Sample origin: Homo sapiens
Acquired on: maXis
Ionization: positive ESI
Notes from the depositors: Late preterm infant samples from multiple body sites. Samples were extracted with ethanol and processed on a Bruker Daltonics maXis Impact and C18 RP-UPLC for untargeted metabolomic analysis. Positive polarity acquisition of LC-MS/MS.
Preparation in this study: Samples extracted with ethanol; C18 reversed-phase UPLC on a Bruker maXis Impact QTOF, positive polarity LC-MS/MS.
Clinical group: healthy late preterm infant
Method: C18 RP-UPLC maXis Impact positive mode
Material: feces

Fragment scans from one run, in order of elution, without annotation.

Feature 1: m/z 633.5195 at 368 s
97.1003	5
111.1135	8
133.0984	5
147.1142	8
149.0575	100
150.0609	7
151.1097	5
155.1047	5
165.1258	7
193.1533	5
245.2217	14
253.2470	7
263.2308	22
279.2258	9
281.2436	39
282.2443	8
299.2531	34
318.2946	9
319.2202	6
321.1979	6
337.0994	51
338.1017	11

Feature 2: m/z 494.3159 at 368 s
86.0955	6
104.1060	25
105.0324	3
105.1107	2
109.0975	1
124.9977	7
149.0569	4
184.0706	100
185.0724	6
215.0203	1
258.1059	2
285.0603	1
311.2534	4
334.0901	4
475.0975	1
476.3073	3
477.3097	1
494.3151	14

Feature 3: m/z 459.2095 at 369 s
133.0615	11
161.0566	34
207.0785	10
234.0639	14
235.0712	35
236.0783	17
237.0499	8
251.0683	8
265.0823	10
266.0913	21
267.0969	9
327.0979	10
339.0903	9
371.1212	10
409.1725	38
410.1788	20
427.1818	100
428.1881	25
441.1998	44
442.2023	17
457.3061	12
459.2101	18

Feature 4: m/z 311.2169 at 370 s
95.0478	2
97.0634	1
105.0322	40
109.0627	1
109.0994	2
119.0836	1
125.0935	1
139.1101	1
149.0578	100
151.1127	1
197.0087	1
215.0164	1
293.2070	17
294.2119	4

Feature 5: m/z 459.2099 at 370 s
107.0855	10
133.0632	15
149.0567	9
161.0579	35
207.0797	11
223.0714	15
235.0718	20
236.0748	13
265.0834	8
266.0874	10
267.0971	17
317.1430	10
359.1175	9
409.1714	41
410.1696	13
427.1822	100
428.1825	28
441.1968	44
442.2080	14
457.2716	9
457.3057	19
459.2158	13

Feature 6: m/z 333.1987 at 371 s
77.0384	1
95.0496	1
105.0321	26
106.0365	4
121.0265	3
149.0575	100
150.0608	13
151.0618	1
165.0528	3
197.0091	2
215.0192	3
333.1953	1

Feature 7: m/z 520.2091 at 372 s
99.0430	3
105.0321	10
106.0351	1
149.0576	100
150.0607	10
151.0641	1
184.0711	3
193.0828	7
194.0865	1
293.0964	1
333.0878	1
337.1237	5

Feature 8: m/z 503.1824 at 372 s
99.0434	4
105.0325	14
106.0358	1
149.0573	100
150.0609	10
193.0826	6
282.0766	1
337.1214	3
501.3266	1

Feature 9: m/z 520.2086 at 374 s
95.0824	1
99.0432	4
105.0323	11
121.1004	1
124.9973	1
147.1152	2
149.0578	100
150.0613	12
163.0741	1
184.0710	41
185.0736	2
185.1322	1
193.0825	7
275.1236	1
333.0865	1
337.1221	5
337.2689	1
403.1308	1
517.3036	3
517.3387	2
517.3750	4
518.3801	1

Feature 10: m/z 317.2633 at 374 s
81.0701	4
83.0843	2
93.0695	2
95.0483	2
95.0848	6
97.1003	4
105.0324	42
106.0349	3
107.0843	2
109.1003	4
119.0842	2
121.0998	1
123.1147	2
133.0997	3
135.1144	3
137.1299	2
141.1256	2
147.1133	2
149.0576	100
150.0609	10
151.0649	2
155.1409	2

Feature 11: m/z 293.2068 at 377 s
79.0539	2
81.0348	2
81.0694	3
91.0540	2
95.0485	7
95.0836	2
105.0685	3
107.0475	3
108.0562	2
109.0628	3
121.0627	6
131.0831	2
151.1101	29
152.1136	2
163.1092	4
165.1255	7
177.1255	3
223.1296	2
237.1451	2
247.2024	2
275.1947	3
293.2071	100

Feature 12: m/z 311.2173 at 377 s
79.0544	5
81.0692	4
91.0549	4
95.0469	4
95.0856	6
97.1003	5
105.0327	31
105.0681	5
107.0838	5
121.1000	4
125.0950	6
129.0685	4
133.0994	7
135.0775	4
140.9933	6
149.0582	74
165.1250	6
177.1250	4
241.0809	8
275.1969	6
293.2072	100
294.2095	15

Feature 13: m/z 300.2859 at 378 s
67.0546	2
79.0538	2
81.0701	4
82.0655	4
83.0492	2
83.0853	4
91.0534	2
93.0694	6
95.0847	6
96.0800	4
97.1006	4
107.0844	3
109.1004	3
121.0997	2
135.1150	2
252.2658	50
253.2676	6
262.2476	2
264.2650	43
265.2668	7
282.2757	100
283.2787	18

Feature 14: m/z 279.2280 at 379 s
67.0543	18
79.0525	24
81.0704	92
91.0542	18
93.0692	48
95.0486	31
95.0851	74
105.0448	30
105.0707	45
107.0856	45
109.0996	24
121.0991	36
133.0629	22
135.1149	20
145.0977	17
149.0208	28
149.0962	17
149.1308	27
184.0727	26
211.0741	51
252.2643	100
264.2634	100

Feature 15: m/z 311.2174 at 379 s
81.0702	3
93.0682	3
95.0483	3
95.0848	4
97.1006	3
105.0328	12
105.0697	4
107.0472	3
107.0851	4
121.0635	3
125.0955	3
129.0685	4
133.0993	3
135.1142	3
144.0901	3
149.0579	29
177.1244	3
211.1286	4
241.0835	5
275.1972	6
293.2070	100
294.2114	15

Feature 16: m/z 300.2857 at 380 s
67.0553	2
69.0688	2
79.0534	4
81.0692	7
82.0657	5
83.0862	4
86.0586	2
93.0690	8
95.0838	6
96.0804	3
97.0998	4
107.0840	3
109.0998	4
121.0999	2
135.1139	3
252.2651	42
253.2683	7
262.2499	3
264.2654	38
265.2682	6
282.2756	100
283.2787	18

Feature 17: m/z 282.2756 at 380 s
79.0546	5
81.0692	9
82.0667	7
83.0859	11
95.0845	22
97.1003	6
105.0673	5
107.0477	6
107.0844	6
109.0993	10
121.1011	7
123.1160	5
133.0647	6
147.1161	5
199.0706	6
211.0738	8
252.2645	50
253.2690	6
262.2521	5
264.2643	47
265.2659	10
282.2751	100

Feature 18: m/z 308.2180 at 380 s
79.0547	5
95.0491	6
99.0793	6
105.0683	7
107.0826	8
111.0440	6
122.0598	8
125.0940	7
135.0809	5
164.1052	100
165.1106	9
177.1262	6
178.1204	5
192.1364	82
193.1394	13
262.2132	6
288.1886	9
290.2083	15
291.2127	4
293.1458	4
293.2064	92
294.2113	6

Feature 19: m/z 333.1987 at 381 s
81.0719	2
105.0328	31
106.0363	2
109.0630	2
109.1011	2
119.0467	2
145.0624	2
149.0578	100
150.0609	15
333.1989	8

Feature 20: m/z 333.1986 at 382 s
95.0511	2
105.0323	28
106.0356	3
121.1028	2
145.0644	3
149.0576	100
150.0609	13
164.0767	3
211.1092	1
215.0188	2
223.0736	1
247.0813	2
333.1981	5

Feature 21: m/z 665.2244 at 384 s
282.2758	1
333.2032	1
335.1217	1
335.2119	2
337.0988	71
337.2265	2
338.1019	16
339.1053	3
351.1145	100
352.1180	21
353.1228	3
371.2083	1
663.4144	3

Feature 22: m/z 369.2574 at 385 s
81.0330	20
91.0530	19
93.0691	21
95.0478	18
95.0857	17
105.0690	17
107.0852	34
109.0995	27
119.0837	18
121.1003	15
125.0952	14
133.0997	26
135.1142	18
147.1149	47
151.1103	100
161.1294	15
165.1248	31
231.2053	20
235.1646	14
249.2148	16
277.2104	59
278.2149	15

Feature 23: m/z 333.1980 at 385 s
95.0468	1
95.0861	1
105.0328	31
106.0356	3
145.0984	1
149.0575	100
150.0612	12
151.0654	2
296.2904	1
331.1880	4
333.1984	17

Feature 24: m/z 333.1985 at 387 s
95.0853	2
105.0320	22
106.0337	3
107.0838	2
121.0995	2
123.1155	1
133.0992	1
149.0572	100
150.0620	15
219.2069	1
331.1857	4
333.2005	13

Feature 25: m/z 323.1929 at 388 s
109.0036	11
136.9977	100
138.0012	2
155.0081	12
211.0690	3

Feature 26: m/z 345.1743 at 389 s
93.0678	5
105.0324	100
106.0343	5
124.0749	4
163.0730	86
164.0761	13
215.0167	5
215.0410	6
233.0498	10
289.1115	43
290.1161	6
306.2742	6
307.2836	8
345.1751	84

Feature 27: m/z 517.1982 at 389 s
105.0322	12
106.0345	1
113.0581	3
149.0575	100
150.0608	11
184.0703	1
193.0832	6
351.1388	2
515.3560	2

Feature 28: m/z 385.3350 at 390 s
83.0905	2
84.0802	100
85.0267	2
85.0820	6
85.1006	3
112.0708	2
121.0996	2
129.0983	6
130.0838	59
131.0871	2
147.1103	34
159.1134	1
322.3057	9
323.2990	1
339.3280	1
385.3351	22

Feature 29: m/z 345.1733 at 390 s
105.0319	100
105.0661	5
106.0358	17
149.1327	6
163.0730	96
164.0750	19
184.0683	8
233.0533	5
289.1106	20
306.2687	5
307.2798	9
345.1716	46

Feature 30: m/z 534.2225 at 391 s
105.0300	8
113.0579	3
119.0801	2
149.0572	100
150.0588	5
184.0704	7
193.0843	7
347.0922	2
351.1365	2
363.2845	2
475.2131	2
477.3647	2
496.3290	2
531.3521	16
532.3619	8

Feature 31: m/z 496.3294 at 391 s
86.0954	6
104.1053	25
105.1086	2
124.9975	7
184.0697	100
185.0728	7
258.1049	3
313.2673	5
314.2707	1
478.3192	4
479.3231	1
496.3297	18

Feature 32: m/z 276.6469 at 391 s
86.0958	23
104.1057	70
112.9888	29
124.9993	11
130.9980	20
136.9297	22
149.0089	25
154.9401	40
167.0173	13
180.9506	17
184.0700	100
190.9578	18
192.9554	12
198.9650	33
210.9644	12
214.9394	12
216.9740	31
228.9714	30
240.0264	10
244.0186	10
255.9969	11
258.0379	9

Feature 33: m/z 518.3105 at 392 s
86.0951	6
104.1053	46
105.1094	3
146.9789	17
184.0689	5
198.9644	2
216.9737	3
240.0928	2
313.2665	23
314.2697	4
415.2133	2
449.1869	2
459.2386	100
460.2422	27
461.2433	3
478.2509	2
478.3192	9
479.3220	3
485.7650	2
515.3013	3
515.8050	3
518.3104	15

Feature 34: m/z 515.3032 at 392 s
86.0949	9
104.1051	60
105.1089	3
146.9794	17
180.9536	2
184.0690	6
198.9636	4
216.9724	4
240.0943	3
313.2667	28
314.2704	4
437.1894	2
449.1858	3
459.2384	100
460.2411	14
467.1978	2
478.2545	3
478.3196	14
479.3232	4
485.7670	4
486.2668	5
515.3030	7

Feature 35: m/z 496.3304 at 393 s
86.0956	5
104.1055	24
105.1087	2
124.9978	7
184.0700	100
185.0731	7
258.1053	3
313.2680	5
314.2717	1
478.3202	4
479.3238	1
496.3305	17

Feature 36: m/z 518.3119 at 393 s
86.0958	5
104.1055	42
105.1085	2
146.9795	18
149.0572	3
184.0703	20
216.9724	3
240.0943	3
313.2679	22
314.2707	5
415.2139	4
459.2392	100
460.2435	25
461.2419	3
478.3190	6
479.3259	3
485.7649	2
515.3065	2
515.3585	5
515.8045	3
516.3682	2
518.3137	15

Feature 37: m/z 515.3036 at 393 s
86.0954	7
104.1050	57
105.1078	3
146.9793	17
149.0554	5
180.9541	2
184.0714	5
198.9639	3
216.9751	4
313.2685	22
415.2116	3
419.2460	3
449.1882	3
459.2392	100
460.2422	14
467.2016	3
478.2511	4
478.3158	9
479.3229	5
485.7596	4
513.3420	9
515.3061	6

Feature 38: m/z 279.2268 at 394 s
67.0551	39
79.0546	16
81.0696	96
91.0536	13
93.0686	23
95.0847	100
96.0894	8
105.0694	11
107.0837	24
109.0998	27
119.0848	9
121.0991	11
123.1145	11
131.0830	19
133.0980	9
135.1147	17
137.1303	5
145.0998	11
149.1308	13
159.1151	8
173.1293	8
184.0696	5

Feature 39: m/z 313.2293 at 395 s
95.0465	1
95.0837	1
97.0648	1
105.0322	36
106.0355	2
107.0833	1
111.0421	2
125.0592	4
149.0571	100
150.0601	4
296.2892	2
313.2297	31

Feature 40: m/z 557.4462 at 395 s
95.0844	6
105.0680	5
109.0997	4
119.0840	5
131.0840	4
137.1308	4
145.0985	4
149.1310	4
161.1284	7
173.1286	4
175.1455	8
189.1603	4
279.2274	6
303.2263	5
317.2422	7
331.2546	5
415.3493	5
487.3660	4
521.4249	9
522.4300	6
539.4380	11
557.4462	100

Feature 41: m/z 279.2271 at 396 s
67.0544	34
79.0546	14
81.0694	91
91.0536	9
93.0693	28
95.0841	100
105.0688	9
107.0848	25
109.1005	29
121.0988	18
123.1154	11
131.0826	17
133.0981	11
135.0795	7
135.1141	13
137.1312	9
145.0993	11
147.1148	7
149.1303	15
159.1150	7
173.1306	11
215.0200	11

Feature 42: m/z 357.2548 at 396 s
77.0386	1
95.0450	1
95.0851	1
105.0323	65
106.0387	2
119.0485	1
149.0569	1
163.0315	1
163.0727	81
164.0753	4
178.9992	2
215.0204	2
355.2781	1
357.2551	100

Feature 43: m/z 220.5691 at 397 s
56.9665	5
77.0376	7
95.0474	10
105.0320	75
106.0336	4
106.0463	4
117.0000	6
150.9828	31
151.9835	4
160.9877	10
168.9915	15
170.9955	4
178.9982	20
187.0013	5
197.0098	47
198.0110	5
202.0124	4
215.0184	100
216.0189	5

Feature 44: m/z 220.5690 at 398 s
77.0385	11
95.0481	23
105.0330	100
106.0358	12
150.9798	20
160.9893	11
168.9926	12
178.9982	36
197.0094	54
198.0111	6
212.9821	5
215.0188	82
216.0203	6
217.0724	5

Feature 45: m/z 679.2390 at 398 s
333.1963	6
334.2015	4
335.2105	4
337.0986	100
338.1022	20
339.1060	3
365.0515	1
365.1292	66
366.1334	17
367.1347	2
676.3934	2
676.8962	1
677.4027	1

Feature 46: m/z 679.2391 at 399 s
333.1979	2
334.2006	2
335.2131	4
337.0984	100
338.1011	18
339.1041	3
365.1293	67
366.1323	14
367.1354	2
676.3909	5
676.8881	4
677.3954	2

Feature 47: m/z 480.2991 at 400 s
86.0951	22
95.0851	7
104.1058	100
109.0985	8
111.1132	6
125.0000	18
149.0587	12
149.1304	7
151.0755	7
155.0078	7
159.1168	6
165.0877	9
179.1145	5
184.0702	98
185.0736	7
191.1022	7
197.1212	7
265.2483	6
308.2903	20
313.2662	13
339.2827	83
340.2856	19

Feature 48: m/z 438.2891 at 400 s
89.0593	12
90.0624	5
101.0953	7
111.0423	17
113.0588	5
127.0725	4
145.1203	12
149.0572	5
155.0680	100
156.0707	21
157.0826	21
163.1292	18
173.0775	15
180.9875	9
217.1057	8
253.0808	4
261.1301	5
266.2785	57
267.2824	19
284.2934	14
317.1887	8
318.1920	5

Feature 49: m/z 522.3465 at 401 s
86.0955	4
104.1056	22
105.1093	2
124.9981	6
184.0703	100
185.0735	6
258.1057	3
339.2830	5
504.3359	4
505.3369	1
522.3459	22

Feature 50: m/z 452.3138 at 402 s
89.0585	28
101.0952	9
105.0325	5
107.0685	12
111.0438	12
112.0478	4
129.0534	5
145.1193	28
149.0583	5
155.0679	100
156.0706	9
157.0829	25
163.1303	33
164.1340	4
173.0783	13
217.1027	14
255.1529	9
261.1288	7
273.1643	3
295.0667	7
317.1920	17
331.1437	6

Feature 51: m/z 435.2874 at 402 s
83.0493	3
89.0592	14
101.0953	8
105.0335	4
107.0691	4
111.0425	16
113.0575	4
127.0745	3
145.1196	13
149.0571	5
155.0676	100
156.0722	8
157.0836	15
163.0704	3
163.1295	13
173.0776	11
173.1278	3
217.1032	8
261.1304	6
266.2809	23
284.2899	5
317.1884	7

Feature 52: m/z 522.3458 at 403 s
86.0960	6
104.1054	23
105.1088	1
124.9975	7
184.0700	100
185.0729	7
258.1068	3
339.2825	4
340.2867	1
504.3354	4
505.3364	2
522.3454	22

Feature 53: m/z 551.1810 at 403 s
105.0323	12
149.0572	100
150.0607	8
163.0731	4
193.0831	7
333.0864	1

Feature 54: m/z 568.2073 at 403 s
105.0324	8
149.0572	100
150.0607	10
151.0651	1
193.0825	13
194.0867	1
199.1774	2
227.1698	2
233.0735	3
340.2522	2
381.0876	4
385.1213	1
451.1266	2

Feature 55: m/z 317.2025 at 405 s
105.0322	41
106.0353	2
149.0571	100
150.0609	10
151.0638	2
317.2001	2

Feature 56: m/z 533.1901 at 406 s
105.0317	84
106.0350	7
149.0570	7
163.0723	100
164.0753	12
197.0083	8
215.0177	12
240.0859	4
295.0799	3
301.1031	28
313.0893	4
359.0717	3
362.1204	76
363.1232	10
381.0935	11
399.1031	47
400.1066	11
503.1270	77
504.1305	23
505.1326	4
521.1368	27
522.1409	9

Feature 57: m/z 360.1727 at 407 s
77.0384	1
95.0478	2
105.0318	100
106.0353	6
160.9878	1
163.0723	100
164.0755	9
178.9982	3
197.0083	7
215.0181	10

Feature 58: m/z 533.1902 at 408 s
105.0319	90
106.0348	8
149.0572	15
163.0725	100
164.0756	14
178.9980	4
197.0084	8
209.0605	4
215.0186	12
240.0871	4
301.1035	27
319.0431	5
362.1210	69
363.1241	9
381.0937	13
399.1034	51
400.1066	12
503.1277	77
504.1306	24
505.1347	5
521.1373	23
522.1416	8

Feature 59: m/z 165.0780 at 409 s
77.0381	21
78.0414	2
95.0478	32
96.0516	3
105.0332	100
106.0362	13
163.0717	2

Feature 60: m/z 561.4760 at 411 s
81.0693	3
95.0847	6
97.0999	3
109.0997	7
123.1153	5
135.1138	4
195.1337	3
293.2422	6
307.2566	10
321.2710	7
405.3651	5
419.3805	9
431.3815	4
433.3958	4
435.3344	3
449.3520	6
463.3676	5
525.4567	4
543.4662	11
544.4698	5
559.3720	5
561.4771	100

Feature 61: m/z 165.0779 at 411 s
77.0385	23
78.0416	2
79.0546	1
95.0481	36
96.0518	3
105.0336	100
106.0359	15
107.0371	1
163.0731	2

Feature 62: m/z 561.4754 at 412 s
81.0692	4
95.0847	6
109.1001	6
121.0986	3
123.1147	4
133.0827	3
137.1295	3
151.1451	3
165.1596	3
279.2250	3
293.2425	5
307.2574	8
321.2717	7
391.3493	5
405.3652	7
419.3799	8
435.3372	3
449.3543	6
463.3681	7
543.4653	12
544.4683	4
561.4764	100

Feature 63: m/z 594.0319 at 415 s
73.0301	9
87.0434	12
89.0598	55
102.0679	16
121.0644	37
124.0792	15
133.0852	100
144.0755	32
147.0796	18
149.0947	8
165.0888	16
166.0902	22
177.1109	45
184.0695	9
188.1027	10
221.1363	16
247.2034	47
291.2308	29
363.1738	15
407.2015	31
451.2256	37
495.2538	20
